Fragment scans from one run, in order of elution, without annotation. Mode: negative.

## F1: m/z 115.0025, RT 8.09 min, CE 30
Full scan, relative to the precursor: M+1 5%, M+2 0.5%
71.013 100
115.002 13

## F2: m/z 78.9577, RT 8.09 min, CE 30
78.958 100

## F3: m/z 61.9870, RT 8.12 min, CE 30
61.987 100

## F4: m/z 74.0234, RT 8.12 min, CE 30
74.023 100

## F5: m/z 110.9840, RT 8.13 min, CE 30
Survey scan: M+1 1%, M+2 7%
78.958 100

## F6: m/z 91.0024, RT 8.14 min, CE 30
57.195 16
72.992 100
78.370 18

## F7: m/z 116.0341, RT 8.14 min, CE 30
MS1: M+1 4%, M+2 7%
72.044 11
74.023 100
116.034 7

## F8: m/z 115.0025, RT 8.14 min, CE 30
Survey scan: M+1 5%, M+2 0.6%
71.013 100
115.003 13

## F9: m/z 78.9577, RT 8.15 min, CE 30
78.958 100

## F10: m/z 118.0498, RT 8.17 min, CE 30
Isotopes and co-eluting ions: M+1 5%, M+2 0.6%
72.008 45
74.023 100
118.050 19

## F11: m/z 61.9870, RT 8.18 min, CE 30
61.987 100

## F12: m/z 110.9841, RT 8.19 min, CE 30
78.958 100
110.984 5

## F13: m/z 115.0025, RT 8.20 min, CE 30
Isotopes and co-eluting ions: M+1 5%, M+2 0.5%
71.013 100
115.003 12

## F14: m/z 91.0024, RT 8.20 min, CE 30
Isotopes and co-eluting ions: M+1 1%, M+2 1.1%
54.285 79
55.396 70
62.398 85
78.213 100
88.161 73

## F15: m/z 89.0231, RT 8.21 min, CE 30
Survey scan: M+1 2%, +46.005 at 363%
59.013 32
71.013 10
80.969 9
89.023 100

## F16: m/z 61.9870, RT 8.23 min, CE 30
61.987 100

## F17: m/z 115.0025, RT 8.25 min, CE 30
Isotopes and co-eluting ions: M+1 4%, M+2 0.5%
71.013 100
115.003 11

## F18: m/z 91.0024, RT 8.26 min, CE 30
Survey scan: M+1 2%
69.465 100

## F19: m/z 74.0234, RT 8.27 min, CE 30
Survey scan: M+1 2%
74.023 100

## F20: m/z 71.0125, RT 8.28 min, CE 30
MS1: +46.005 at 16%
54.944 4
57.359 4
59.320 4
64.188 4
71.013 100

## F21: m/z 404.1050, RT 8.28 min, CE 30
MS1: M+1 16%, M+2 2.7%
61.987 100

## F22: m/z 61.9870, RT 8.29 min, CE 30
61.987 100

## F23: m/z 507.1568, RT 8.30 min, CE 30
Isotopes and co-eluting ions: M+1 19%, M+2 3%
75.007 16
129.018 5
165.040 100

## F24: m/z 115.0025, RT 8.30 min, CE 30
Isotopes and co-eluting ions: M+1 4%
71.013 100
115.003 11

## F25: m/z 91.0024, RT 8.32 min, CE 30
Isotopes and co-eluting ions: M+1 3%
56.336 94
61.774 82
84.167 100

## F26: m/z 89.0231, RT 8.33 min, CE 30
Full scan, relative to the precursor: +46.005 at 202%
59.013 15
61.533 6
68.780 6
71.013 7
89.023 100

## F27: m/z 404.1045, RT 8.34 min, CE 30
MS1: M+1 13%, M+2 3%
61.987 100

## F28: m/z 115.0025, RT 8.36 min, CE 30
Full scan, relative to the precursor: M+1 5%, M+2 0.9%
71.013 100
115.002 13

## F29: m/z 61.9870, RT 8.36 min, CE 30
61.987 100

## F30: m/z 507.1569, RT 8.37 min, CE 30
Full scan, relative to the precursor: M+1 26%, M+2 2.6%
75.007 12
165.040 100

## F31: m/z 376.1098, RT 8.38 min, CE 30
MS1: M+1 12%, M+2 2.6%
61.987 100

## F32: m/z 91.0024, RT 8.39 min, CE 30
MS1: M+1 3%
70.552 96
77.893 100
86.973 90

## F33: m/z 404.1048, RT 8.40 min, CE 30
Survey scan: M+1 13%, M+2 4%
61.987 100

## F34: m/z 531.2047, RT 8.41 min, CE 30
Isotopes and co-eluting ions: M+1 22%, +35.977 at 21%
153.066 6
171.077 44
189.087 100

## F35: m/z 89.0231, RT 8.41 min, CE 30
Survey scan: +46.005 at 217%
54.168 8
59.013 36
59.641 8
71.013 10
80.762 11
84.428 8
85.443 8
89.023 100

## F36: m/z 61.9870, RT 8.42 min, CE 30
61.987 100

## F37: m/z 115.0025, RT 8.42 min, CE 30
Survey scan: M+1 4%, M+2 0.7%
71.013 100
115.003 9

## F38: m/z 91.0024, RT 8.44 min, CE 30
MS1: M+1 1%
53.472 92
62.611 98
70.623 86
74.250 88
76.053 100

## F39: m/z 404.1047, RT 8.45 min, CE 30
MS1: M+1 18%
61.987 100
145.061 7

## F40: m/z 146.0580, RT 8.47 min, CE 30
58.028 5
74.024 35
83.032 4
84.044 17
85.048 20
98.023 5
102.075 10
110.043 33
126.038 7
128.054 100
129.038 45

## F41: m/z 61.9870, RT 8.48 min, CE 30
61.987 100

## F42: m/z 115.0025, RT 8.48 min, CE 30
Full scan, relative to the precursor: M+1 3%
71.013 100
115.003 13

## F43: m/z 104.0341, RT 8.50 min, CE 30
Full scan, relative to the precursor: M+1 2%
72.008 53
74.023 100
104.034 34

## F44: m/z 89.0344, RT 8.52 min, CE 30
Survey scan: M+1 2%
72.008 100
89.034 21

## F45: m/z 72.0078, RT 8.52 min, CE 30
50.193 1
61.466 2
72.008 100

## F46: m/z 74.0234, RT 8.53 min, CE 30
74.023 100

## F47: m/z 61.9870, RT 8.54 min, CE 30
61.987 100

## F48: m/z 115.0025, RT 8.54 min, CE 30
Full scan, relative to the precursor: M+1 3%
71.013 100
72.008 34
115.002 10

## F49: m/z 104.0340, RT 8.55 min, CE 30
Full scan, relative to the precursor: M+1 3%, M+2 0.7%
72.008 49
74.023 100
104.034 31

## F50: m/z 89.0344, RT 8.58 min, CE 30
72.008 100
89.034 21

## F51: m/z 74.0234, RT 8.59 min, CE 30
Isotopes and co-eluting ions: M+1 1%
56.063 1
62.911 1
74.023 100

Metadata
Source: Arabidopsis thaliana
MS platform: Thermo Q Exactive HF hybrid Orbitrap
Sample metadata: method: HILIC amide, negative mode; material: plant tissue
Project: Arabidopsis Nit1 knockout metabolomics
